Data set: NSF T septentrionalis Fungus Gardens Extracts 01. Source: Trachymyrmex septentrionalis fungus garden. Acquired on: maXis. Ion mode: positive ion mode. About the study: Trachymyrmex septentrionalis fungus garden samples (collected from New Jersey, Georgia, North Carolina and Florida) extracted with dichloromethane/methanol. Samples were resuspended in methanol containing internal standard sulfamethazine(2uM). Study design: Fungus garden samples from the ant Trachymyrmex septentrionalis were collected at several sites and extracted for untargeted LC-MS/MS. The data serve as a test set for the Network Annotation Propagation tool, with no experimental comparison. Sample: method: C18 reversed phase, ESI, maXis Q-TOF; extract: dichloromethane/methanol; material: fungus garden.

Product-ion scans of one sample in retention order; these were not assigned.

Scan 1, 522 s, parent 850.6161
- >50%: 184.0732
- 15-50%: 850.6147
- 4-15%: 185.0742, 186.0865, 313.2719, 678.4713, 732.5197, 761.5504, 807.9978, 847.5485, 848.5384
- <4%: 248.0702, 260.1587, 293.2183, 589.4641, 733.4393, 734.4969, 762.5277, 800.5900, 818.5870, 819.5960, 821.5798

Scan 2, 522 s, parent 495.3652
- >50%: 495.3693
- 15-50%: 289.0905, 343.1404
- 4-15%: 180.0997, 184.0805, 184.0972, 196.1289, 202.1430, 227.1789, 230.2477, 231.1037, 231.1618, 233.1981, 260.2024, 266.0778, 358.2650, 369.2384, 436.4838, 449.3032, 462.2590, 473.2197, 493.3321

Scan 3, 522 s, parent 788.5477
- >50%: 184.0734
- 15-50%: 605.4742, 701.4994
- 4-15%: 293.2084, 475.3787, 505.3786, 514.3674, 603.5270, 774.5831, 784.5750, 784.6257, 786.5770, 788.5531
- <4%: 193.1633, 341.3056, 353.1278, 368.1743, 492.3355, 703.5201, 734.4680, 784.4608, 785.5050

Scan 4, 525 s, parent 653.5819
- >50%: 351.2983, 352.2932, 353.1852, 502.4093, 618.4635, 637.3467, 651.4500
- 15-50%: 237.2214, 293.2144, 353.2246, 369.3104, 370.3188, 390.2496, 399.3586, 484.3964, 503.4191, 545.3916, 581.2877, 619.4711, 638.3479, 639.3875, 651.3733

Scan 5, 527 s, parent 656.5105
- >50%: 656.5082
- 15-50%: 351.2990, 369.3116, 390.2444, 502.4085, 503.4127
- 4-15%: 236.1465, 237.2170, 267.2719, 301.1770, 310.2684, 313.2679, 333.2898, 345.1037, 350.3124, 372.2350, 387.2336, 398.3438, 484.4036, 525.1761, 637.3420, 654.5777

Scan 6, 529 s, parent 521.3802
- >50%: 521.3806
- 15-50%: 349.1970, 377.1856, 410.2163, 461.3081
- 4-15%: 177.1625, 184.0766, 197.0875, 197.1373, 234.1502, 240.1292, 250.1929, 253.0494, 279.1468, 282.2751, 300.0065, 305.1657, 347.2254, 407.4047, 411.2051, 517.4975, 518.3169

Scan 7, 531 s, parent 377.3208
- >50%: 377.3224
- 15-50%: 253.1958
- 4-15%: 157.8465, 171.1135, 183.1113, 195.1196, 197.1311, 199.1212, 211.1432, 225.1653, 236.1555, 237.1626, 246.1394, 250.1705, 251.1844, 252.1867, 286.1812, 293.2306, 316.1443, 319.2560, 322.0118
- <4%: 267.2031

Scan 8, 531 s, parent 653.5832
- >50%: 637.3058
- 15-50%: 237.2177, 250.1428, 256.2134, 292.1200, 313.2737, 334.1609, 351.2976, 352.2970, 353.2937, 369.3114, 370.3179, 399.3568, 502.4141, 509.4493, 590.3938, 619.5267, 638.3044, 651.4108, 651.4478, 653.5743
- 4-15%: 314.1797

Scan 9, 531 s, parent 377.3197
- >50%: 377.3160
- 4-15%: 176.1476, 184.1251, 185.1412, 193.1058, 197.1238, 201.0895, 213.1635, 223.1435, 237.1648, 247.2421, 251.1817, 252.1834, 272.2345, 304.2052, 316.2612, 333.1715, 343.2061, 345.2765, 346.2228
- <4%: 184.9130, 289.1270

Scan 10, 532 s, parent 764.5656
- >50%: 748.5719, 764.5651
- 15-50%: 472.3650, 746.5556, 747.5745, 749.5807, 750.5834
- 4-15%: 184.0735, 236.1493, 413.2690, 454.3388, 455.3517, 474.3855, 577.5253, 625.5048, 626.4734, 659.4946, 681.4481, 703.4359, 710.5460, 760.5001, 762.4929

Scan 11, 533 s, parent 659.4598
- >50%: 563.5029, 656.5158
- 15-50%: 175.1426, 193.1281, 242.2036, 273.1568, 293.2152, 307.1856, 331.2190, 363.2527, 389.2492, 394.1811, 437.3221, 447.2936, 505.3441, 563.3821, 603.4048, 621.4249, 626.4485, 640.4740, 657.4341, 657.5255

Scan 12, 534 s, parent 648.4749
- >50%: 211.2037, 212.1250, 215.1642, 229.1410, 339.2942, 351.3031, 353.2602, 478.2768, 479.3804, 549.4960, 551.5074, 590.4014, 632.3843, 645.4432, 646.4349, 646.4700, 646.4999
- 15-50%: 233.1770, 252.1331, 257.1888, 333.2817, 334.1783

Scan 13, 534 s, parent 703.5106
- >50%: 363.2527, 561.4876, 563.5055
- 15-50%: 184.0809, 251.1204, 265.1175, 273.1842, 294.2761, 421.2332, 437.1997, 562.5004, 564.4933, 603.5405, 604.5415, 643.4246, 682.5137, 700.5238, 701.4629
- 4-15%: 198.0765, 313.2715, 449.2970, 701.5369

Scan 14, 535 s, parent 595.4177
- >50%: 595.4147
- 15-50%: 283.1482
- 4-15%: 284.1584, 286.1493, 304.1602, 339.1748, 593.4048
- <4%: 200.1353, 233.1139, 238.1426, 266.1781, 299.1923, 320.1974, 342.3114, 364.2443, 382.2745, 415.3170, 462.2879, 497.4464, 515.3250, 592.5687, 593.3486

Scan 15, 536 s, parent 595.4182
- >50%: 595.4180
- 4-15%: 247.1519, 255.1252, 283.1498, 391.2965, 593.4080, 593.4768
- <4%: 202.1153, 251.1423, 253.1293, 276.1386, 283.2654, 339.1792, 349.2319, 355.6725, 365.2836, 382.2826, 465.3281, 515.9977, 554.3626, 592.3989, 592.5847

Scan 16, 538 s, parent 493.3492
- >50%: 493.3511
- 15-50%: 313.2686, 314.2934, 340.2948
- 4-15%: 206.1299, 228.0529, 238.1123, 281.1371, 285.1805, 287.2671, 317.0800, 326.2930, 356.2307, 368.3270, 376.2948, 380.1147, 431.2718, 477.3295, 477.3547, 491.3209

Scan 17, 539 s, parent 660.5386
- >50%: 313.2713, 314.2809, 467.3674, 507.4052, 523.4756, 563.4998
- 15-50%: 229.1452, 254.2508, 267.0896, 269.1754, 277.2185, 279.1088, 351.3048, 352.2706, 369.2539, 400.2931, 458.8435, 468.3708, 469.3764, 508.4031, 658.4558, 658.5096

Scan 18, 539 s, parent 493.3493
- >50%: 493.3547
- 4-15%: 236.1548, 237.1079, 237.1880, 251.0447, 255.2013, 255.2271, 311.2861, 313.2851, 314.2730, 377.3306, 425.1060, 453.3241, 460.1852, 460.3011, 471.3341
- <4%: 288.1184, 478.4216

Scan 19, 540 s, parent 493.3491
- >50%: 493.3526
- 4-15%: 181.0818, 184.0771, 187.1465, 211.1339, 255.0976, 264.0149, 322.9979, 339.3292, 350.2015, 354.1961, 458.8150, 479.3002, 490.3994, 491.2959, 491.3940

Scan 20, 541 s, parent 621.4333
- >50%: 621.4343
- 4-15%: 181.1031, 250.1471, 262.1864, 283.1549, 305.2283, 306.1443, 351.2957, 365.1608, 510.1436, 517.4199, 561.3756, 562.3805, 618.4474
- <4%: 275.0874, 308.1870, 314.2757, 327.2284, 336.1785, 341.3173, 603.4588, 618.5123

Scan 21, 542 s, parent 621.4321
- >50%: 621.4337
- 4-15%: 183.1169, 265.1916, 313.2744, 380.2215, 563.4090, 619.3792, 619.4337, 619.6101
- <4%: 184.0711, 203.1067, 211.0533, 265.1326, 268.1626, 268.1805, 271.1103, 282.0972, 312.2598, 365.2296, 387.3138, 538.0863, 618.3849

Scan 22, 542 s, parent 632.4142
- >50%: 632.4109
- 15-50%: 293.1725, 460.2674, 572.3893
- 4-15%: 193.0868, 211.0957, 217.1226, 280.0628, 308.1505, 313.2730, 323.2188, 332.2085, 354.1405, 355.2136, 516.3342, 520.2889, 554.4041, 573.3928, 630.3817, 630.4095, 630.5021, 630.7090

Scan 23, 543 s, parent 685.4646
- >50%: 685.4630
- 4-15%: 227.1254, 339.2864, 389.2291, 502.4061, 549.4857
- <4%: 229.1458, 293.2104, 319.2247, 333.2130, 340.2851, 375.2549, 395.2081, 493.3859, 503.4159, 524.4774, 585.4864, 669.5529, 670.5352, 682.6233, 683.4353, 683.4774

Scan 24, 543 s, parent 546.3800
- >50%: 546.3741
- 15-50%: 434.2461
- 4-15%: 183.0636, 207.0670, 227.0906, 250.0751, 377.1935, 432.2309, 435.2488, 437.2211, 508.3483, 514.3388, 544.3615
- <4%: 219.0646, 221.0456, 243.0933, 277.0684, 314.1732, 341.1036, 432.3245, 489.3282, 544.4163

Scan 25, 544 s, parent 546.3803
- >50%: 546.3752
- 15-50%: 434.2495, 544.3668
- 4-15%: 183.0667, 193.1487, 209.0859, 221.0380, 223.0959, 227.1199, 265.1429, 266.1447, 293.1495, 374.2298, 432.2361, 435.2573, 437.2119, 490.3134
- <4%: 202.1552, 229.0204, 311.2909, 370.2464, 488.2948

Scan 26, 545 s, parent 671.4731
- >50%: 227.1279, 397.2200, 669.4711
- 15-50%: 245.1418, 355.2123, 398.2280, 415.2431, 465.3591, 483.3657, 484.3706, 505.3889, 654.4658
- 4-15%: 171.1069, 293.2047, 311.2582, 313.2730, 336.1461, 481.3546, 481.3909, 506.3887, 653.4725, 668.6182

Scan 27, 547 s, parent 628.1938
- >50%: 285.0087, 299.0612, 355.0694
- 15-50%: 223.0645, 225.0422, 268.9787, 281.0493, 300.0657, 341.0167, 356.0726, 357.0649, 359.0267
- 4-15%: 266.9993, 286.0050, 287.0046, 303.0161, 351.2952, 360.0263, 369.3150, 371.1015, 373.0780, 429.0944

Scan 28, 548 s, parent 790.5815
- >50%: 790.5845
- 4-15%: 184.0726, 290.2068, 308.2218, 498.3886, 703.5193, 772.5668, 773.5750, 788.5269
- <4%: 307.1704, 389.2603, 401.2050, 415.1265, 434.2639, 469.3682, 499.3815, 525.3542, 552.3985, 603.5355, 632.4912, 787.5133, 787.5957

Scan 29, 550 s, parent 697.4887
- >50%: 227.1283, 509.3880
- 15-50%: 239.1446, 307.3038, 361.3270, 389.2691, 397.2260, 399.3253, 415.2376, 417.3323, 433.2303, 483.3591, 505.3624, 507.3784, 553.4988, 559.4655, 661.4706, 679.4813, 680.4543, 694.4484, 695.4597, 695.5043

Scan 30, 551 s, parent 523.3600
- >50%: 523.3646
- 15-50%: 209.1222, 210.0854, 311.2885
- 4-15%: 190.1222, 211.0896, 238.1124, 272.1753, 282.1853, 298.1073, 324.3371, 330.1877, 333.2683, 357.2403, 388.2212, 399.2465, 400.0145, 427.1578, 439.3256, 441.7987, 483.3834, 521.3892

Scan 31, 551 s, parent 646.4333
- >50%: 280.1521, 646.4307
- 15-50%: 223.0956, 225.1116, 227.1269, 296.1544, 391.2145, 535.2878, 586.4089, 643.4495, 643.4928, 644.4215
- 4-15%: 216.1439, 234.1530, 277.2234, 282.1422, 313.2724, 520.3311, 532.2860, 533.3206, 534.3052, 585.3980

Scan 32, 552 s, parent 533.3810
- >50%: 533.3799
- 4-15%: 184.0743, 195.1055, 196.9770, 206.1212, 216.1858, 229.1452, 231.1408, 243.1427, 251.1443, 252.1229, 296.2887, 327.1821, 339.2959, 340.2906, 341.2891, 361.2736, 370.3140, 415.3204, 505.1309, 516.4416, 531.4589

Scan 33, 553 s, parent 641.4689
- >50%: 280.1539, 298.1671
- 15-50%: 216.1400, 234.1473, 244.1318, 262.1465, 278.1404, 281.1389, 477.3198
- 4-15%: 188.1442, 190.1597, 218.1540, 235.1398, 253.1413, 260.1270, 291.1937, 299.1717, 313.2702, 410.2860, 472.2632, 493.3743, 586.4057

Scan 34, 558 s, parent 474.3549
- >50%: 362.2280, 474.3530
- 15-50%: 317.2462, 318.2499
- 4-15%: 178.1288, 195.0616, 232.0937, 250.1050, 317.6971, 333.2878, 334.2866, 338.3291, 353.2800, 363.2285, 413.2595, 455.3687, 471.3774, 472.3800
- <4%: 314.7425, 317.2148, 329.8935, 454.3953

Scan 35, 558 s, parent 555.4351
- >50%: 236.1292, 391.2804
- 15-50%: 190.1203, 208.1344, 218.1165, 237.1312, 252.1250, 254.1375, 392.2834
- 4-15%: 173.1045, 182.0711, 191.1104, 209.1344, 234.1034, 279.1526, 331.1775, 392.3296, 413.2646, 440.3181, 444.2845, 492.5028, 498.3629

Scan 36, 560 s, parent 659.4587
- >50%: 659.4555
- 15-50%: 353.2081, 465.3269, 577.4588, 599.4390, 600.4429
- 4-15%: 227.1253, 253.1514, 313.2728, 334.1299, 453.3582, 454.3663, 467.3642, 475.3363, 487.3162, 505.3485, 547.3275, 563.4974, 564.5096, 578.4634, 656.4818, 657.4293

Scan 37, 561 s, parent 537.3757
- >50%: 537.3761
- 15-50%: 225.1089
- 4-15%: 209.1351, 236.1278, 255.1409, 257.2440, 282.2697, 296.2939, 313.2717, 362.2004
- <4%: 198.1178, 225.1592, 237.1657, 239.2397, 253.0416, 268.1535, 277.2037, 321.2548, 438.1310, 480.2050, 484.2152, 535.3239

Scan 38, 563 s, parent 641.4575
- >50%: 477.3196
- 15-50%: 213.1077, 235.1314, 281.1370, 317.1892
- 4-15%: 228.1253, 267.0807, 275.2006, 313.2728, 335.1967, 339.2906, 365.2083, 367.2153, 385.2182, 385.3395, 386.2223, 465.3356, 469.3050, 478.3250, 479.3143, 607.4688, 639.4202

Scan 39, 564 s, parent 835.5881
- >50%: 835.5859
- 15-50%: 833.5698
- 4-15%: 184.0710, 217.1142, 243.2111, 245.1368, 291.1844, 324.1793, 491.3709, 505.3479, 509.3872, 519.3052, 563.5001, 627.7466, 647.4863, 652.4595, 655.4814, 772.5002, 831.5141, 831.5834, 832.5005, 832.5629

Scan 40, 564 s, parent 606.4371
- >50%: 217.1208, 235.1323, 276.1603, 336.1824
- 15-50%: 177.1317, 232.1415, 258.1499, 259.1530, 275.2010, 277.1598, 313.2826, 314.2875, 322.1667, 323.1686, 329.1671, 382.1814, 434.2897, 603.3957, 604.4113
- 4-15%: 184.0707, 317.2428, 339.2914

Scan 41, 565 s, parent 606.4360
- >50%: 276.1589, 322.1678, 336.1801
- 15-50%: 190.1231, 217.1232, 235.1344, 258.1479, 259.1532, 364.1736, 382.1822, 434.2870, 494.3098, 606.4305
- 4-15%: 189.1264, 245.1221, 277.1624, 278.1658, 281.1410, 304.1562, 323.1707, 365.1764, 435.2915

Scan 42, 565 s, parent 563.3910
- >50%: 282.2802, 563.3940
- 15-50%: 310.3107
- 4-15%: 225.1089, 281.1375, 299.3059, 309.3326, 311.3124, 327.3342
- <4%: 193.0852, 204.0991, 245.1395, 259.1472, 281.2945, 282.3318, 283.2719, 284.2839, 341.2999, 451.2530, 467.3396, 560.3964, 560.6177

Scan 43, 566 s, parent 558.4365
- >50%: 339.2880
- 15-50%: 203.1265, 227.1293, 238.1164, 251.1462, 340.2943, 386.2263, 523.3937, 524.4236, 555.3782
- 4-15%: 169.0514, 190.1263, 208.1740, 209.1033, 234.1512, 237.1325, 265.2533, 498.3572, 499.3846, 550.4919, 556.3975, 556.4387

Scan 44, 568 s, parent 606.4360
- >50%: 217.1223, 235.1339, 258.1477, 276.1583, 322.1646, 336.1798, 434.2899
- 15-50%: 189.1277, 190.1220, 259.1473, 313.2695, 323.1661, 337.1856, 382.1852, 435.2926, 606.4365
- 4-15%: 236.1337, 275.1952, 304.1505, 364.1819, 494.3138, 495.3111

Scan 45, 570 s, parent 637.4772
- >50%: 223.1442, 251.1392, 269.1498, 381.2732, 465.3345
- 15-50%: 283.1680, 307.1951, 311.1624, 329.1694, 335.1938, 353.2110, 363.2620, 382.2758, 423.2970, 441.3051, 525.3500, 553.4197, 577.4576, 635.4474, 637.4689
- 4-15%: 424.2822, 580.3667

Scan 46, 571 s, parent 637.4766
- >50%: 269.1533, 353.2070, 381.2732, 465.3302
- 15-50%: 205.1331, 223.1452, 251.1416, 270.1493, 311.1581, 335.1939, 354.2069, 363.2627, 382.2785, 423.2877, 441.2952, 442.3037, 553.4167, 578.4653, 635.4420
- 4-15%: 275.1258, 364.2674, 577.4667

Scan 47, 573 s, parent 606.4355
- >50%: 322.1656
- 15-50%: 276.1604, 304.1546, 323.1675, 434.2913, 606.4343
- 4-15%: 258.1476, 277.1624, 313.2746, 339.2825, 346.2742, 388.2810, 435.2944, 494.3073, 495.3067, 546.4135, 547.4225
- <4%: 220.0946, 277.2173, 382.1995, 417.2765, 603.4016

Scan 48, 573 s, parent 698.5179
- >50%: 227.1293, 493.3891, 533.4179
- 15-50%: 228.1314, 229.1472, 339.2865, 399.2397, 400.2337, 494.3916, 507.3631, 509.3793, 534.4305, 563.5050, 615.4957, 663.4837, 695.5082, 696.5203
- 4-15%: 263.2361, 265.2497, 340.2912, 397.2249, 664.4827

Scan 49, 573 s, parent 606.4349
- >50%: 322.1642
- 15-50%: 276.1573, 304.1553, 323.1670, 434.2899, 606.4369
- 4-15%: 217.1203, 235.1321, 258.1480, 277.1608, 280.1573, 313.2723, 494.3097, 546.4169, 547.4124
- <4%: 189.1303, 192.0651, 207.1399, 216.1422, 364.2454, 388.2859, 435.2896

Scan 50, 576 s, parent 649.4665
- >50%: 649.4678
- 15-50%: 646.4664, 647.4843
- 4-15%: 177.0872, 237.1089, 251.2406, 339.2821, 341.3016, 352.2880, 352.3080, 353.2655, 365.2254, 369.3015, 393.2274, 415.3425, 474.2752, 477.3586, 478.3539, 489.3580, 490.3572, 647.3799, 647.5871

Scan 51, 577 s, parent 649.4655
- >50%: 647.4802, 649.4635
- 15-50%: 489.3539
- 4-15%: 275.2107, 276.2015, 279.2351, 290.1987, 339.2843, 351.3112, 369.2251, 369.3008, 393.2292, 398.3475, 408.1965, 421.2593, 455.3816, 464.2500, 467.3743, 477.3539, 632.4979, 646.4645, 647.6381

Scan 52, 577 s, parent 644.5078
- >50%: 201.0294, 229.1439, 313.2677, 314.2819, 371.2361, 455.3726, 467.3707, 468.3812
- 15-50%: 215.1813, 221.2300, 271.1747, 315.2927, 333.1966, 349.2781, 351.1114, 387.2439, 389.2386, 437.3557, 456.3860, 465.3613, 589.4814, 642.4105

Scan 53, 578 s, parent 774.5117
- >50%: 774.5107
- 15-50%: 714.4926
- 4-15%: 184.0722, 334.1618, 715.4901, 758.5885, 772.4974, 772.5530
- <4%: 184.0972, 279.1184, 292.2704, 297.1414, 298.1365, 335.1731, 351.1834, 352.1719, 483.3800, 602.3569, 663.3781, 713.4982, 718.4962, 771.5737

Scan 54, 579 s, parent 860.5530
- >50%: 860.5522
- 15-50%: 857.5790, 858.5681
- 4-15%: 227.1250, 378.1960, 459.2770, 800.5231, 801.5275, 858.6281
- <4%: 285.1313, 295.0711, 325.1754, 332.1796, 349.2076, 360.1866, 397.2617, 521.3573, 689.4078, 717.5034, 812.5967, 826.5377, 856.5509

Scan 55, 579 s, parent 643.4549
- >50%: 643.4514
- 15-50%: 313.2711
- 4-15%: 175.1158, 225.1695, 227.1262, 229.1378, 233.2401, 258.2550, 279.2431, 287.1409, 293.2135, 297.2125, 311.2627, 315.1910, 315.2763, 323.1805, 333.1978, 369.2587, 455.3712, 467.3711, 474.3435, 547.4169

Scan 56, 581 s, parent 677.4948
- >50%: 537.4866, 675.4792, 677.4931
- 15-50%: 538.4869
- 4-15%: 225.2258, 250.1404, 288.1283, 293.1634, 294.1376, 295.1339, 306.1345, 313.2811, 315.2768, 331.2738, 335.2178, 339.2927, 394.2332, 421.2540, 422.2558, 577.5200, 674.4711, 674.5062

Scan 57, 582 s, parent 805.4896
- >50%: 415.1772, 471.2365, 527.3041, 803.5675
- 15-50%: 472.2450, 528.3173, 801.5623
- 4-15%: 184.0768, 227.1280, 275.2013, 416.1717, 417.1735, 563.2296, 564.2321, 564.5029, 619.2968, 629.4825, 675.3593, 731.4123, 748.4891, 749.4833, 802.5432

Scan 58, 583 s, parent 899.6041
- >50%: 899.6030
- 15-50%: 219.1772, 599.5063
- 4-15%: 181.1162, 227.1332, 234.1120, 243.2042, 275.2091, 313.2764, 406.1851, 455.2610, 493.3931, 520.3822, 535.3038, 600.5041, 628.4683, 681.4335, 848.5816, 872.5870, 895.6125, 895.6740, 897.5891

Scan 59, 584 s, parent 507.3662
- >50%: 507.3708
- 15-50%: 254.0639, 310.1336, 395.2474, 505.3398
- 4-15%: 204.1816, 211.0571, 219.1749, 227.2052, 235.2125, 245.0352, 275.0569, 283.1232, 305.3152, 348.0449, 393.2656, 403.3426, 409.1671, 411.1157, 428.2330, 490.4738, 491.3382

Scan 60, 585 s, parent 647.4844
- >50%: 647.4810
- 15-50%: 391.2043, 644.4595
- 4-15%: 173.1350, 229.1471, 262.1629, 275.1986, 291.1991, 335.2139, 391.2475, 392.2203, 411.2796, 432.3289, 450.3271, 475.3251, 535.3936, 537.3812, 587.4337, 588.4279, 589.3124, 644.6063, 645.4652

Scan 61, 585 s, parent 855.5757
- >50%: 855.5631
- 15-50%: 227.1306, 355.0653, 357.0668, 415.2222, 572.3907, 853.5622, 853.6121
- 4-15%: 213.1093, 246.1470, 313.2823, 356.0681, 359.0429, 378.1908, 433.2458, 477.3152, 477.3585, 493.3936, 537.3006, 793.3914, 795.5405, 852.5687

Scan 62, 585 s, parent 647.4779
- >50%: 647.4783
- 15-50%: 645.4636
- 4-15%: 181.0881, 209.1524, 228.0950, 255.1513, 269.2411, 277.2177, 293.2178, 335.2173, 337.2653, 339.2895, 391.2045, 467.3691, 475.3370, 484.3309, 489.3501, 490.3586, 537.3738, 630.4947, 644.4692, 645.5344

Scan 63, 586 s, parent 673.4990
- >50%: 671.4861, 673.5009
- 4-15%: 203.1313, 227.1266, 239.2447, 250.1459, 277.2154, 294.1336, 313.2712, 326.1642, 335.2208, 382.2298, 393.2339, 401.2497, 467.3808, 499.3496, 577.5201, 610.4661, 611.4689, 613.4702, 617.5092, 670.4724
